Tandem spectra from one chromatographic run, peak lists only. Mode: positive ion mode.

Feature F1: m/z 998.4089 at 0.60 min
126.0544,228 / 138.0564,498 / 168.0630,99 / 186.0791,396 / 204.0854,999 / 292.1721,115 / 350.1419,102 / 366.1335,145 / 376.8233,155 / 393.8679,135 /
425.1998,109 / 473.2400,115 / 515.2153,109 / 538.9160,102 / 609.8785,135 / 658.2638,135 / 815.5135,105 / 847.1228,105

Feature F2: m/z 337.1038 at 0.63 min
100.0452,42 / 116.0174,54 / 219.0186,70 / 253.8858,44 / 261.9858,42 / 263.1293,42 / 269.0448,46 / 273.0938,70 / 279.0446,50 / 315.1327,48 /
315.9376,48 / 317.1531,48 / 318.9842,48 / 319.1212,72 / 331.2210,83 / 334.2146,48 / 335.1501,48 / 337.1067,999

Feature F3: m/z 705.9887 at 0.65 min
89.1095,69 / 138.0547,125 / 168.0672,96 / 222.9121,66 / 384.0075,108 / 414.4048,76 / 455.9852,69 / 508.4580,86 / 543.4150,74 / 558.3515,66 /
597.1673,118 / 602.0220,268 / 625.0989,81 / 643.5187,71 / 644.0121,999 / 645.0215,165 / 647.0626,101 / 684.9908,83

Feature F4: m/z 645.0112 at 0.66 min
139.0546,220 / 160.9895,310 / 240.0592,220 / 245.0370,270 / 294.9100,210 / 332.8706,360 / 456.1478,330 / 476.5067,250 / 482.1375,340 / 521.8823,300 /
565.9137,310 / 570.9648,220 / 584.0126,240 / 622.0358,240 / 642.0029,390 / 642.1606,240 / 643.1985,450 / 645.0087,999

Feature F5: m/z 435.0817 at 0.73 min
156.9964,141 / 161.0107,122 / 179.0225,163 / 189.0102,110 / 195.0190,129 / 207.0165,189 / 225.0292,179 / 233.0294,289 / 249.0282,242 / 261.0313,138 /
267.0408,173 / 276.0595,113 / 279.0197,119 / 279.0452,148 / 303.0429,122 / 305.0686,126 / 321.0494,999 / 322.0583,192

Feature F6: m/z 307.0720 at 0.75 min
84.0804,80 / 87.0478,76 / 98.9768,139 / 127.0820,106 / 161.0069,70 / 177.0130,999 / 203.0956,106 / 211.0099,86 / 217.0384,70 / 231.0165,80 /
233.0739,110 / 249.0374,123 / 252.9811,70 / 261.1576,86 / 263.9011,76 / 282.0403,73 / 288.1497,73 / 302.0024,90

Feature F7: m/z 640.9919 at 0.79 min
196.9663,526 / 267.9415,438 / 296.1929,456 / 357.6888,754 / 362.1305,421 / 363.0661,473 / 443.3853,421 / 464.8613,421 / 529.1423,491 / 530.0126,491 /
539.6920,473 / 562.0126,824 / 583.7036,508 / 587.0174,438 / 602.0124,999 / 604.0206,543 / 618.9666,473 / 622.9576,806

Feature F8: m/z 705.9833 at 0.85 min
144.0712,154 / 484.5323,94 / 529.0833,97 / 537.2925,82 / 584.2318,94 / 597.0331,79 / 602.0380,91 / 603.0142,115 / 610.4666,100 / 621.9104,88 /
622.0302,179 / 627.0936,82 / 643.7540,88 / 644.0120,999 / 645.0099,170 / 685.9836,85 / 686.0235,85 / 705.9878,209

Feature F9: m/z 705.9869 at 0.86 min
88.1103,67 / 279.0277,60 / 385.0591,67 / 390.7588,62 / 421.0809,74 / 455.9931,72 / 486.8221,79 / 582.0283,125 / 588.8878,74 / 589.3583,67 /
602.0253,132 / 603.0117,62 / 644.0096,999 / 645.0124,228 / 646.0021,77 / 660.6252,62 / 685.9784,84 / 705.9812,473

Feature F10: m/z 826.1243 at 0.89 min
146.0609,69 / 188.0720,433 / 189.0677,74 / 205.0992,141 / 226.9597,56 / 361.8970,61 / 384.0060,61 / 452.1082,61 / 477.9709,78 / 521.0034,65 /
540.0081,87 / 622.0280,999 / 623.0359,245 / 644.0154,113 / 645.0059,59 / 675.0031,63 / 699.4620,67 / 812.9707,61

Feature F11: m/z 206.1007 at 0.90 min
118.0667,75 / 132.0817,84 / 144.0799,58 / 146.0606,459 / 147.0629,41 / 159.0902,107 / 170.0633,43 / 188.0713,999 / 189.0724,137

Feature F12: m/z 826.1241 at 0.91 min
159.0930,46 / 188.0674,196 / 203.0542,132 / 205.0971,378 / 206.0970,88 / 247.9332,44 / 355.9972,52 / 406.8889,73 / 429.7846,43 / 475.9896,56 /
513.5699,50 / 541.6932,46 / 622.0278,999 / 623.0151,76 / 623.0487,108 / 644.0115,62 / 650.1916,47 / 650.9628,46

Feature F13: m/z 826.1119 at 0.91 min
146.0607,72 / 188.0696,253 / 190.0790,55 / 203.0505,66 / 204.0875,46 / 205.0986,416 / 331.9510,99 / 475.9867,43 / 539.9984,106 / 555.4766,44 /
558.0043,67 / 601.9874,63 / 605.0782,46 / 622.0279,999 / 623.0369,200 / 624.0304,44 / 624.4116,77 / 644.0114,79

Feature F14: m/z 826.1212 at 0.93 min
188.0734,146 / 203.0514,45 / 205.0971,406 / 289.9394,42 / 317.0795,57 / 455.9900,41 / 558.0186,48 / 622.0282,999 / 623.0267,139 / 747.0203,42

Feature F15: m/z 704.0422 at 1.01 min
162.0087,59 / 163.0200,54 / 203.0220,61 / 267.0746,61 / 330.8560,57 / 343.0464,64 / 346.0184,123 / 350.1545,52 / 353.0551,54 / 358.3892,59 /
370.0071,78 / 372.0152,52 / 394.9164,52 / 460.0388,66 / 622.0234,71 / 643.8316,90 / 644.0127,999 / 644.9962,78

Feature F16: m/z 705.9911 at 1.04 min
83.0211,62 / 171.9509,72 / 173.0932,58 / 204.0870,55 / 206.1008,53 / 229.8025,81 / 312.9830,53 / 352.0896,69 / 501.1642,65 / 560.0087,58 /
595.9622,65 / 602.0217,79 / 613.8975,53 / 644.0054,999 / 645.0189,240 / 652.7549,58 / 677.9814,60 / 705.9825,217

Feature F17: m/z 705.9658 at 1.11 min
171.0305,72 / 254.0691,77 / 263.9516,72 / 269.9937,74 / 348.8487,97 / 428.9341,74 / 436.5132,69 / 472.5499,86 / 490.6825,72 / 582.5259,74 /
601.1423,77 / 602.0189,74 / 622.0289,120 / 643.9011,92 / 644.0135,999 / 645.0175,341 / 665.9604,86 / 702.2325,77

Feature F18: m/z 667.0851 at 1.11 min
249.8971,90 / 250.2170,94 / 283.9654,87 / 290.9282,107 / 308.9255,94 / 359.0987,107 / 455.9818,134 / 502.9503,94 / 506.0265,107 / 518.0042,110 /
540.0103,90 / 551.1001,114 / 558.0436,100 / 597.4894,104 / 621.9734,174 / 622.0298,999 / 623.0059,90 / 623.0442,124

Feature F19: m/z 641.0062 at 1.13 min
128.9883,238 / 170.9689,174 / 180.0419,214 / 229.9188,301 / 241.9430,254 / 268.9274,595 / 269.9388,182 / 340.8860,278 / 393.9736,301 / 404.4440,270 /
454.0096,182 / 457.9371,182 / 476.9188,182 / 477.0236,190 / 523.9605,262 / 602.0215,539 / 619.0325,190 / 641.0076,999

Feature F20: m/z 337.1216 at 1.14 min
171.0006,527 / 197.9142,611 / 238.9585,638 / 240.1282,527 / 277.2091,721 / 293.0691,527 / 296.9066,472 / 304.1343,472 / 305.0006,721 / 312.8923,611 /
313.1344,611 / 313.2076,999 / 324.8733,472 / 335.1955,472

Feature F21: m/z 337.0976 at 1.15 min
151.9812,357 / 186.0968,357 / 186.1277,535 / 187.0717,714 / 217.9759,393 / 248.9655,678 / 255.1222,393 / 295.2281,607 / 300.9770,428 / 301.0590,303 /
301.1427,375 / 308.9340,428 / 313.2079,999 / 316.9774,446 / 318.8955,303

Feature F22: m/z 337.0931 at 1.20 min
116.0722,737 / 142.0914,832 / 166.0603,571 / 171.0329,904 / 180.0542,761 / 181.1240,571 / 222.1202,571 / 225.0335,642 / 227.0834,594 / 235.0487,904 /
251.0871,452 / 273.0026,452 / 286.9773,571 / 304.0359,999 / 310.1366,452 / 310.9186,452 / 310.9625,618 / 313.9229,547

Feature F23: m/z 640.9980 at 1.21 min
162.0565,300 / 211.8919,260 / 289.8979,280 / 298.0787,260 / 317.0109,350 / 340.4155,310 / 421.2297,280 / 432.5105,250 / 449.8038,350 / 454.8268,250 /
465.4868,270 / 505.8596,310 / 551.1479,260 / 556.2607,320 / 562.0146,250 / 582.0266,460 / 602.0238,370 / 640.9970,999

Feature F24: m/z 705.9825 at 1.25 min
128.9843,63 / 186.0723,61 / 254.9240,54 / 287.7758,54 / 403.0092,74 / 453.9804,78 / 476.9526,70 / 511.1283,59 / 572.1780,59 / 582.0189,100 /
590.9370,57 / 602.0375,83 / 643.9545,70 / 644.0107,999 / 644.9945,96 / 646.0085,72 / 703.9731,83 / 705.9755,292

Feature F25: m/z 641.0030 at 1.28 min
264.9366,91 / 268.9983,97 / 287.0890,73 / 311.9486,115 / 373.9778,103 / 388.9483,79 / 393.9789,91 / 476.1770,79 / 489.2166,76 / 512.0893,97 /
534.4758,79 / 537.1787,100 / 577.9697,109 / 601.9054,118 / 602.0224,112 / 622.0137,142 / 631.0189,76 / 641.0011,999

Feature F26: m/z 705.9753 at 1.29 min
84.9585,65 / 269.9375,57 / 272.9921,65 / 274.9134,44 / 330.9894,48 / 377.9121,67 / 394.0117,67 / 570.0020,63 / 582.0352,86 / 602.0265,113 /
612.1434,44 / 643.9361,52 / 644.0040,999 / 645.0096,176 / 646.0297,48 / 647.0343,55 / 662.3348,57 / 705.9793,210

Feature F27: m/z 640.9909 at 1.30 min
267.0546,307 / 277.1139,307 / 325.9798,259 / 362.9344,250 / 382.0792,230 / 390.0651,230 / 449.4739,240 / 449.9665,269 / 457.9906,307 / 518.9579,240 /
521.9774,250 / 523.6288,365 / 545.0084,269 / 553.6265,355 / 590.4774,230 / 602.0266,999 / 627.8609,298 / 632.8588,269

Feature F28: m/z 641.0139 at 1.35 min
322.9835,130 / 326.9835,138 / 353.8408,147 / 391.9021,104 / 404.7633,125 / 469.9712,121 / 500.8225,138 / 519.5013,112 / 531.7960,125 / 535.1883,121 /
540.0266,104 / 548.1218,147 / 569.4387,112 / 602.0206,489 / 604.4310,117 / 616.1710,121 / 622.0172,147 / 641.0063,999

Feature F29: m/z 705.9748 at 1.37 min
83.0231,165 / 233.1017,108 / 362.7950,83 / 376.9726,92 / 377.9303,86 / 418.2997,83 / 449.9339,80 / 544.3975,80 / 582.0037,83 / 602.0258,242 /
622.0527,165 / 643.9445,207 / 644.0118,999 / 644.3244,121 / 645.0098,118 / 682.8423,86 / 686.0111,95 / 705.9813,496

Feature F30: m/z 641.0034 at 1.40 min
129.0457,198 / 194.2129,177 / 311.0115,241 / 329.9510,220 / 455.9813,213 / 474.1962,205 / 479.3893,191 / 493.2268,205 / 522.0162,269 / 522.5599,213 /
526.7686,177 / 584.9733,220 / 591.8023,177 / 602.0260,708 / 602.1561,220 / 603.0432,220 / 637.9810,198 / 641.0032,999

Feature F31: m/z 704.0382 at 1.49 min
84.0805,65 / 214.0397,55 / 316.9441,55 / 352.0294,55 / 432.9850,49 / 518.0035,95 / 521.8572,55 / 526.0615,61 / 562.0164,49 / 582.9825,49 /
602.0178,67 / 603.0305,57 / 616.3808,59 / 643.9160,166 / 644.0067,999 / 644.0854,49 / 645.0245,53 / 686.9917,49

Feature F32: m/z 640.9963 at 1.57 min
242.9082,239 / 272.9362,281 / 323.0547,260 / 323.2217,354 / 366.7984,333 / 397.9647,281 / 468.0742,281 / 478.3131,260 / 488.6658,281 / 497.9914,312 /
538.0255,239 / 540.0060,333 / 548.7175,406 / 591.5890,323 / 602.0245,958 / 623.8100,323 / 637.9688,333 / 641.0053,999

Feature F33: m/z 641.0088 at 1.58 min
186.9629,85 / 210.0353,80 / 215.0398,74 / 242.9836,85 / 285.9359,77 / 289.8354,77 / 297.9730,99 / 355.9601,88 / 357.2311,74 / 415.9983,74 /
435.9393,91 / 540.0026,135 / 552.5008,80 / 582.0400,118 / 602.0210,316 / 602.1075,82 / 617.9901,126 / 641.0075,999

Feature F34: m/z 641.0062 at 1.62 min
210.9231,303 / 246.9184,237 / 290.9323,229 / 347.8518,229 / 350.9481,197 / 411.4387,254 / 455.9975,229 / 467.0321,229 / 526.2689,246 / 533.0746,205 /
574.7053,319 / 582.0189,303 / 586.1321,197 / 597.7804,213 / 601.8608,197 / 602.0222,712 / 603.0303,319 / 641.0034,999

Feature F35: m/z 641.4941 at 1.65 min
126.0592,175 / 232.9834,265 / 261.0063,217 / 264.9308,154 / 349.2263,168 / 352.0098,168 / 359.8997,203 / 416.1165,230 / 525.3809,175 / 542.0129,503 /
562.0247,161 / 582.0010,272 / 590.2470,349 / 602.0226,999 / 604.0115,161 / 604.0508,189 / 617.9566,161 / 637.9722,161

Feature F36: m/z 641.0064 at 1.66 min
271.0611,168 / 355.2113,270 / 388.8175,219 / 395.9622,197 / 407.1499,219 / 494.1590,262 / 497.3272,233 / 518.0059,438 / 540.0352,197 / 542.0086,270 /
566.1134,182 / 579.1858,182 / 582.0060,182 / 593.0222,175 / 602.0273,875 / 617.9849,284 / 639.3350,277 / 640.9987,999

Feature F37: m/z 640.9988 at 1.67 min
151.9984,132 / 310.9070,73 / 318.1212,80 / 362.0728,104 / 406.8914,80 / 442.5060,115 / 491.9612,77 / 517.9655,90 / 518.0114,265 / 521.9980,80 /
552.3381,90 / 553.0456,77 / 582.0089,125 / 602.0225,679 / 603.0241,164 / 622.0276,150 / 637.9011,84 / 641.0084,999

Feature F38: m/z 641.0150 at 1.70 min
168.0642,803 / 187.9439,529 / 244.9221,470 / 248.9800,431 / 269.9449,568 / 307.9476,431 / 436.0092,470 / 459.9782,509 / 537.9808,607 / 538.3424,489 /
540.4204,529 / 570.1378,607 / 577.9869,587 / 601.9630,529 / 602.0229,999 / 617.9623,666 / 637.9684,822 / 639.3061,568

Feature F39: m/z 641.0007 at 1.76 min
122.9920,258 / 197.0152,268 / 229.1548,278 / 257.0215,268 / 269.9312,278 / 305.0558,309 / 310.0087,278 / 405.4819,268 / 450.0037,288 / 489.7419,299 /
519.6201,412 / 553.6014,278 / 561.9455,330 / 562.0052,474 / 582.0294,340 / 602.0325,968 / 603.0372,618 / 641.0078,999

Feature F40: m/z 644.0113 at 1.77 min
126.0551,30 / 262.7562,28 / 313.0778,35 / 337.1676,27 / 338.9951,31 / 347.0854,28 / 350.0090,28 / 435.9449,26 / 461.1827,27 / 465.0124,26 /
517.9998,45 / 548.4881,27 / 562.0150,34 / 566.1685,29 / 602.0217,89 / 641.0018,111 / 641.5099,95 / 644.0086,999

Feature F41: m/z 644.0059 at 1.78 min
209.0931,24 / 264.0525,24 / 283.0146,21 / 320.9432,21 / 329.0047,24 / 351.9487,29 / 501.9820,21 / 505.5367,21 / 524.9404,21 / 525.8699,21 /
582.0134,24 / 602.0180,117 / 602.9893,32 / 621.9593,22 / 622.0320,45 / 641.0015,144 / 641.5034,86 / 644.0095,999

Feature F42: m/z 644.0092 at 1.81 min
87.0432,32 / 233.1679,32 / 270.0029,37 / 308.9976,34 / 311.9470,36 / 320.9736,43 / 387.9775,48 / 414.9392,36 / 436.0033,39 / 443.1398,34 /
468.9836,32 / 519.9714,50 / 602.0129,39 / 604.0852,37 / 641.0024,109 / 641.5078,81 / 641.9967,79 / 644.0117,999

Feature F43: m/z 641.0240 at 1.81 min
126.0494,325 / 161.1358,387 / 214.9328,474 / 228.9972,362 / 246.9229,375 / 247.9286,375 / 293.0582,350 / 318.8984,337 / 360.8686,300 / 445.4086,337 /
459.1262,300 / 467.0184,325 / 485.8181,337 / 510.9473,325 / 541.9225,312 / 557.0329,350 / 602.0162,999 / 603.0250,375

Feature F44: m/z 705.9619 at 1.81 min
162.9636,57 / 348.9006,59 / 349.1039,54 / 446.0995,59 / 455.9416,46 / 475.6867,50 / 477.0828,50 / 507.4961,86 / 530.5398,61 / 584.9535,61 /
602.0245,57 / 614.8721,42 / 643.9031,63 / 644.0154,999 / 644.8935,57 / 645.0129,124 / 646.0045,48

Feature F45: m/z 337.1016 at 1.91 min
75.0431,28 / 97.1011,40 / 105.0344,36 / 117.0731,34 / 165.0082,31 / 181.0299,37 / 190.8759,27 / 239.1156,32 / 239.9587,34 / 246.8539,31 /
247.1349,39 / 303.0707,34 / 309.1508,34 / 311.0240,40 / 315.0808,35 / 319.2815,30 / 334.7733,31 / 337.1034,999

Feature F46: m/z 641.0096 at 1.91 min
166.9588,98 / 169.0782,103 / 186.0742,103 / 244.9230,107 / 335.0624,126 / 340.8996,107 / 349.9793,98 / 433.9810,112 / 442.4574,131 / 476.8572,98 /
484.1574,103 / 503.1420,126 / 503.9536,121 / 517.9940,121 / 602.0258,388 / 622.0314,135 / 639.3021,182 / 641.0070,999

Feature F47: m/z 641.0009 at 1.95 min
144.0677,124 / 247.9352,135 / 263.0435,207 / 291.9374,166 / 329.9603,238 / 373.9634,129 / 391.9773,140 / 424.9985,145 / 476.1894,129 / 485.2459,145 /
497.9368,145 / 541.9992,202 / 582.0139,140 / 583.0046,160 / 602.0208,926 / 620.0424,129 / 638.9795,207 / 641.0028,999

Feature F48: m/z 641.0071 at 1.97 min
141.1023,230 / 252.7183,189 / 306.9687,293 / 333.0016,210 / 393.9714,265 / 455.1059,280 / 477.0874,230 / 524.3561,196 / 524.5351,203 / 538.9975,280 /
574.0399,217 / 576.0869,189 / 579.9772,224 / 601.9718,342 / 602.0314,419 / 603.0419,196 / 622.0391,203 / 641.0100,999

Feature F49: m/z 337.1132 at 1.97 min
115.9501,500 / 177.0089,340 / 177.0547,979 / 196.9049,679 / 242.9637,759 / 271.1491,400 / 283.0415,999 / 287.0574,539 / 293.1352,380 / 314.1479,440 /
315.0896,939 / 319.0984,400 / 335.2197,480

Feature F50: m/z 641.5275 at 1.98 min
228.0714,387 / 253.0484,312 / 339.2198,450 / 345.0045,325 / 484.2424,312 / 488.8638,425 / 508.8550,375 / 539.4243,412 / 540.1696,337 / 544.2175,412 /
556.3893,312 / 583.1181,337 / 585.0856,337 / 599.9505,325 / 602.0231,999 / 615.8937,350 / 622.0095,537 / 622.2595,362

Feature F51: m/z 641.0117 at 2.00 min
173.1305,203 / 204.0776,253 / 230.9747,181 / 271.1810,239 / 381.3901,188 / 435.9812,159 / 476.4616,224 / 518.0017,275 / 538.0145,210 / 541.9933,463 /
557.2332,174 / 565.0361,232 / 566.6754,282 / 582.0221,478 / 594.0064,232 / 602.0190,854 / 637.9854,188 / 641.0057,999

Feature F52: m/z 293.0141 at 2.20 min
121.0986,56 / 140.9134,56 / 180.0968,49 / 204.0918,64 / 219.0133,64 / 238.9115,39 / 246.1148,49 / 247.2193,69 / 252.9400,39 / 260.0045,42 /
285.0503,123 / 293.0163,999

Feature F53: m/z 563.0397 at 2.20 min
271.0306,102 / 293.0148,999 / 295.0067,121 / 328.9884,51 / 363.0063,64 / 522.5606,45 / 537.4003,41 / 561.1764,56

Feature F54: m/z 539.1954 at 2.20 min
108.0455,100 / 117.0522,60 / 136.0827,58 / 156.0119,447 / 158.0122,86 / 198.0639,72 / 214.9509,54 / 243.0890,221 / 271.0317,999 / 272.0377,149 /
316.1321,56 / 345.0033,61 / 377.0937,70 / 377.1492,648 / 378.1331,68 / 378.1569,67 / 409.4282,81 / 539.1935,95

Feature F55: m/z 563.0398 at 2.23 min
271.0288,84 / 290.0089,50 / 293.0134,999 / 294.0185,224 / 295.0115,78 / 311.0236,107 / 334.0374,50 / 434.0512,42 / 461.8669,40 / 466.9315,47 /
489.9305,47 / 499.7534,47 / 542.1132,54

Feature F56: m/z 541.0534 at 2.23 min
138.0574,111 / 155.9796,87 / 156.0114,461 / 189.0555,118 / 214.9843,80 / 243.0905,127 / 254.9339,90 / 271.0326,999 / 272.0283,145 / 326.9975,80 /
347.0320,80 / 377.1429,551 / 389.0263,99 / 392.2201,99 / 470.2154,93 / 501.0631,90 / 503.3416,87 / 539.1789,124

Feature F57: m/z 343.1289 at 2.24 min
89.0632,57 / 110.0716,67 / 179.0164,59 / 246.9732,52 / 261.9849,81 / 264.9511,62 / 280.8795,44 / 281.0551,79 / 290.0071,49 / 298.9469,44 /
304.8859,74 / 306.1963,59 / 313.2081,131 / 323.1759,54 / 331.2202,52 / 339.2175,42 / 343.1309,999

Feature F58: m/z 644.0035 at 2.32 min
230.9832,118 / 254.9265,179 / 281.8860,122 / 288.0493,114 / 351.0176,106 / 375.4411,114 / 403.9014,114 / 506.5395,142 / 538.7705,106 / 568.2944,126 /
570.1472,122 / 582.0358,130 / 586.0207,106 / 602.0240,292 / 631.0098,110 / 641.0019,999 / 641.4922,114 / 641.9567,130

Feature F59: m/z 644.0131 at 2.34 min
188.9524,43 / 204.0895,59 / 219.0301,54 / 308.9948,47 / 335.9634,68 / 349.0539,50 / 372.9408,43 / 384.1419,43 / 385.0235,43 / 465.1326,47 /
481.4363,65 / 562.0120,56 / 602.0287,110 / 622.0369,94 / 623.0754,45 / 637.9865,47 / 640.9990,63 / 644.0111,999

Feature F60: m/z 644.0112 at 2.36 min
195.2455,28 / 218.0314,34 / 279.0509,31 / 282.0598,26 / 353.0682,27 / 373.9834,31 / 381.7874,31 / 414.2567,34 / 428.1862,45 / 507.5593,25 /
582.0132,46 / 602.0247,92 / 619.9935,33 / 629.7144,38 / 641.0082,179 / 641.4970,99 / 642.0061,41 / 644.0118,999

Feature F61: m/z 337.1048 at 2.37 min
82.0206,49 / 93.0714,79 / 126.0896,40 / 147.1015,65 / 151.9918,42 / 163.0083,61 / 204.8773,65 / 217.0756,51 / 224.0478,47 / 267.9467,65 /
270.9984,44 / 271.1021,49 / 285.9788,51 / 294.8999,65 / 298.3177,61 / 335.1294,91 / 335.2335,56 / 337.1077,999

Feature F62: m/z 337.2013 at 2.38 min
94.9810,575 / 123.0494,624 / 123.0835,550 / 124.0873,525 / 153.9862,425 / 157.0808,450 / 196.0609,675 / 220.0126,400 / 287.9280,575 / 289.0090,550 /
293.9504,550 / 295.0740,525 / 309.0850,999 / 313.1978,450 / 314.1758,425 / 331.2167,525 / 335.3262,400

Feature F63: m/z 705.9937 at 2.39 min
97.0264,89 / 267.9876,102 / 278.1204,106 / 313.0907,102 / 325.0934,133 / 417.2020,109 / 432.0368,92 / 515.3821,102 / 522.7143,102 / 542.6058,102 /
552.2450,92 / 575.9534,109 / 579.6072,133 / 602.0336,181 / 644.0152,999 / 645.0178,116 / 685.9708,150 / 705.9857,164

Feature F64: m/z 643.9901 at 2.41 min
357.4078,236 / 371.4529,212 / 390.0211,244 / 394.7142,212 / 394.9810,197 / 458.9033,205 / 468.6849,275 / 516.7667,197 / 517.9287,267 / 523.7819,205 /
530.7737,228 / 559.8676,212 / 582.0182,488 / 602.0192,999 / 603.0239,260 / 635.9718,252 / 641.0118,944 / 641.5010,448

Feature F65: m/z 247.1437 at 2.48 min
100.0571,105 / 112.1109,251 / 113.1163,123 / 117.9956,97 / 119.0482,210 / 120.0552,146 / 129.1372,464 / 145.0310,243 / 155.1199,446 / 163.0330,82 /
203.0956,138 / 210.1023,207 / 229.2003,471 / 230.2063,182 / 230.9894,90 / 239.1251,123 / 241.9424,82 / 247.1457,999

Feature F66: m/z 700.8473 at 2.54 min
139.0607,124 / 168.0625,121 / 181.0950,104 / 204.0869,359 / 290.1219,91 / 331.3054,91 / 366.1389,114 / 387.8565,104 / 444.2506,147 / 491.5716,98 /
491.7507,108 / 527.9566,98 / 528.1719,98 / 599.4794,95 / 644.0074,999 / 645.0068,166 / 670.3997,176 / 700.8488,101

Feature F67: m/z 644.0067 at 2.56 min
371.9771,41 / 408.9335,35 / 450.8561,39 / 452.9959,39 / 458.9970,36 / 466.2950,44 / 475.9800,44 / 504.4285,44 / 515.3566,38 / 518.0132,49 /
562.0117,55 / 582.0139,99 / 590.5566,44 / 602.0246,226 / 605.0510,41 / 640.9969,206 / 641.4943,104 / 644.0084,999

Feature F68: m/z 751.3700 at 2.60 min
126.0484,132 / 138.0547,552 / 144.0654,156 / 168.0672,383 / 181.0987,134 / 186.0793,162 / 199.1106,235 / 204.0869,802 / 289.9370,105 / 366.1414,999 /
367.1362,99 / 368.1477,105 / 520.3406,112 / 545.2923,309 / 546.2959,197 / 589.8355,105 / 670.3389,129 / 670.8402,155

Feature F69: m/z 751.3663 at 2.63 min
91.0392,120 / 126.0570,89 / 138.0546,690 / 168.0682,252 / 181.0980,94 / 186.0789,140 / 199.1078,70 / 204.0856,387 / 294.1877,70 / 312.1915,68 /
330.1777,68 / 366.1398,999 / 367.1391,127 / 426.2267,73 / 545.2893,213 / 546.2860,63 / 589.8187,123 / 751.3579,171

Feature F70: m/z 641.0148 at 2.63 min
125.9905,264 / 144.0592,287 / 169.0797,310 / 187.0516,321 / 199.1140,333 / 316.8537,333 / 343.0884,275 / 414.1898,356 / 497.9967,264 / 520.0167,321 /
529.1591,275 / 529.3436,367 / 547.8227,310 / 560.1282,367 / 563.0093,391 / 567.9188,310 / 602.0262,999 / 605.2703,275

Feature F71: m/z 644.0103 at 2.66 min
144.0639,25 / 274.1258,22 / 345.9944,24 / 428.1265,26 / 492.3544,23 / 562.0513,27 / 566.9789,26 / 582.0087,51 / 584.5353,29 / 602.0251,148 /
603.0401,26 / 604.4930,24 / 636.4517,39 / 641.0010,144 / 641.5038,51 / 642.0158,23 / 642.3549,31 / 644.0115,999

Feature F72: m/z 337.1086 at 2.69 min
81.0304,458 / 118.9947,520 / 189.0432,479 / 204.1268,625 / 205.1058,541 / 223.0555,812 / 234.9537,541 / 250.9522,999 / 252.0629,541 / 252.9566,625 /
274.8851,500 / 281.0324,666 / 281.0585,541 / 311.9146,500 / 331.2159,770 / 332.2246,541 / 333.0009,583 / 335.0997,500

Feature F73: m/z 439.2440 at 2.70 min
119.0481,214 / 147.0447,926 / 190.1220,73 / 204.1002,353 / 205.1055,141 / 218.1163,94 / 274.1927,144 / 275.1448,75 / 275.1768,242 / 292.2045,999 /
293.1993,171 / 367.1666,114 / 369.1137,78 / 393.1676,71 / 419.5111,75 / 421.2165,141 / 426.9564,68 / 439.2442,269

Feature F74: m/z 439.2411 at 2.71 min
99.9839,93 / 119.0203,69 / 119.0494,107 / 146.1670,95 / 147.0441,999 / 203.1195,105 / 204.1019,435 / 205.1025,97 / 221.1231,119 / 270.1068,65 /
274.1942,176 / 275.1756,376 / 282.9718,71 / 292.2018,631 / 293.1393,71 / 293.2028,109 / 323.0979,65 / 439.2407,301

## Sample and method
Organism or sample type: Homo sapiens
Mass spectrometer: impact
Study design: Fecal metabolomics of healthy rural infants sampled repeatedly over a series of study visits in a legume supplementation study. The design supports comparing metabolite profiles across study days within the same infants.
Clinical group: healthy
Method: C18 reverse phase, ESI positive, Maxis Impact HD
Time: day 0
Extract: ethanol-water (9:1)
Material: feces
Study: Malawi Legume Study
Repository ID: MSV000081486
